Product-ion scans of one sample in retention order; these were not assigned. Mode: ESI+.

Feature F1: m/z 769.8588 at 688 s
weak (0-15%): [99.084 / 117.094 / 157.126 / 175.135 / 359.221 / 380.249 / 388.244 / 389.248 / 405.248 / 409.267 / 417.264 / 438.287 / 438.792 / 446.285 / 446.788 / 447.291 / 467.306 / 475.309 / 475.808 / 496.331 / 496.831 / 504.330 / 505.333 / 533.348 / 562.369 / 562.870 / 563.376 / 591.391 / 621.414 / 679.459 / 695.455 / 706.484 / 721.160 / 737.502 / 753.490]
strong (15-100%): [769.858]

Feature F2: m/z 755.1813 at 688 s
weak (0-15%): [99.085 / 117.094 / 157.125 / 175.135 / 186.128 / 380.246 / 389.255 / 395.254 / 409.268 / 409.773 / 419.262 / 424.274 / 438.287 / 447.294 / 453.293 / 453.797 / 467.306 / 477.300 / 482.316 / 482.814 / 496.329 / 505.337 / 511.335 / 511.836 / 540.358 / 563.374 / 593.385 / 621.418 / 651.426 / 679.460 / 706.150 / 706.484 / 706.822 / 709.469 / 737.501]
strong (15-100%): [755.183]

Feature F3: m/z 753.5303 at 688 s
strong (15-100%): [99.084 / 117.095 / 157.125 / 175.136 / 366.233 / 380.246 / 389.250 / 395.251 / 409.271 / 419.262 / 424.273 / 438.290 / 447.293 / 453.296 / 467.311 / 477.304 / 482.315 / 482.815 / 496.332 / 505.330 / 511.338 / 525.352 / 540.354 / 563.371 / 593.388 / 621.419 / 651.425 / 679.461 / 706.151 / 706.485 / 706.822 / 707.152 / 709.472 / 737.499 / 750.176 / 750.511]

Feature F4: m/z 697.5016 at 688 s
strong (15-100%): [87.049 / 99.084 / 115.079 / 117.095 / 157.107 / 157.124 / 175.136 / 186.126 / 233.177 / 313.198 / 331.209 / 351.229 / 371.241 / 380.248 / 380.746 / 389.249 / 409.269 / 409.770 / 438.287 / 438.790 / 447.292 / 448.295 / 467.310 / 467.811 / 496.331 / 496.830 / 505.332 / 525.349 / 554.371 / 554.873 / 563.377 / 564.374 / 583.390 / 621.417 / 622.422 / 679.460]

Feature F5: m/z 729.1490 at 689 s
weak (0-15%): [707.487 / 707.818 / 711.221 / 711.471 / 725.492 / 725.833 / 726.163 / 726.494 / 726.823 / 727.467]
strong (15-100%): [706.149 / 706.484 / 706.819 / 707.153]

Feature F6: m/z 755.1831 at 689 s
weak (0-15%): [99.085 / 117.095 / 157.125 / 175.136 / 233.177 / 366.230 / 380.248 / 389.252 / 395.250 / 409.267 / 419.262 / 424.273 / 438.288 / 447.292 / 453.294 / 453.794 / 467.311 / 477.304 / 482.315 / 482.815 / 496.332 / 505.334 / 511.336 / 511.838 / 525.353 / 540.355 / 554.375 / 563.375 / 621.416 / 679.459 / 706.152 / 706.485 / 706.823 / 709.468 / 737.502]
strong (15-100%): [755.182]

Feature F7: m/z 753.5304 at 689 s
strong (15-100%): [117.095 / 157.125 / 175.135 / 186.127 / 233.175 / 389.251 / 395.253 / 409.270 / 419.260 / 424.273 / 438.289 / 447.292 / 453.294 / 467.307 / 477.302 / 482.315 / 482.814 / 496.331 / 505.332 / 511.335 / 525.351 / 535.350 / 540.354 / 563.374 / 569.376 / 593.386 / 621.419 / 651.430 / 679.459 / 706.149 / 706.482 / 706.819 / 707.152 / 709.472 / 737.500 / 750.512]

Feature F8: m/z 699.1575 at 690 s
strong (15-100%): [87.049 / 99.085 / 115.078 / 117.094 / 157.107 / 157.125 / 175.135 / 186.126 / 233.177 / 313.200 / 331.210 / 342.221 / 351.226 / 371.242 / 380.246 / 389.250 / 409.266 / 409.770 / 438.289 / 438.788 / 447.293 / 448.296 / 467.309 / 467.811 / 496.331 / 496.833 / 505.334 / 525.351 / 554.372 / 563.377 / 564.378 / 583.392 / 621.416 / 622.422 / 679.458 / 680.461]

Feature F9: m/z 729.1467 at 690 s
weak (0-15%): [707.489 / 707.822 / 710.970 / 711.224 / 711.470 / 725.151 / 726.164 / 726.497 / 726.833 / 727.477]
strong (15-100%): [706.149 / 706.483 / 706.818 / 707.152 / 725.493 / 725.828]

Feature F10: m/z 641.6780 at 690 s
weak (0-15%): [99.084 / 117.095 / 349.184 / 380.239 / 389.249 / 407.227 / 409.265 / 409.768 / 431.280 / 432.270 / 438.293 / 447.279 / 467.309 / 476.291 / 489.320 / 496.330 / 504.319 / 505.331 / 511.335 / 518.344 / 525.352 / 525.854 / 534.347 / 554.374 / 554.871 / 563.363 / 577.877 / 583.392 / 621.410 / 634.422 / 639.384]
strong (15-100%): [641.679]

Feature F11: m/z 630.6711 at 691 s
weak (0-15%): [81.037 / 117.095 / 158.967 / 226.953 / 373.230 / 402.252 / 403.250 / 410.261 / 424.283 / 431.275 / 438.288 / 447.285 / 460.286 / 461.293 / 467.302 / 468.296 / 482.309 / 496.334 / 496.828 / 512.325 / 518.334 / 525.351 / 526.342 / 533.361 / 540.355 / 548.859 / 549.362 / 562.374 / 577.384 / 583.388 / 595.374 / 627.412]
strong (15-100%): [630.670]

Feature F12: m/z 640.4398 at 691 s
strong (15-100%): [117.095 / 133.090 / 157.124 / 175.135 / 349.184 / 371.242 / 409.267 / 418.260 / 429.285 / 431.278 / 438.292 / 438.793 / 439.296 / 447.283 / 459.291 / 467.305 / 467.814 / 489.324 / 496.326 / 496.830 / 497.338 / 505.326 / 525.354 / 525.858 / 547.367 / 554.379 / 563.363 / 583.392 / 621.412]

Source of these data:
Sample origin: Mus musculus
Instrument: impact
Method: LC-MS C18 positive ESI, maXis Impact
Health: healthy
Treatment: uninfected control
Material: feces
Time: day 10 post-infection
Infection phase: post
Extract: 50% methanol
Latitude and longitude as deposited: 32.84 N, 117.26 W
Tags: Chagas, fecal, Trypanosoma cruzi
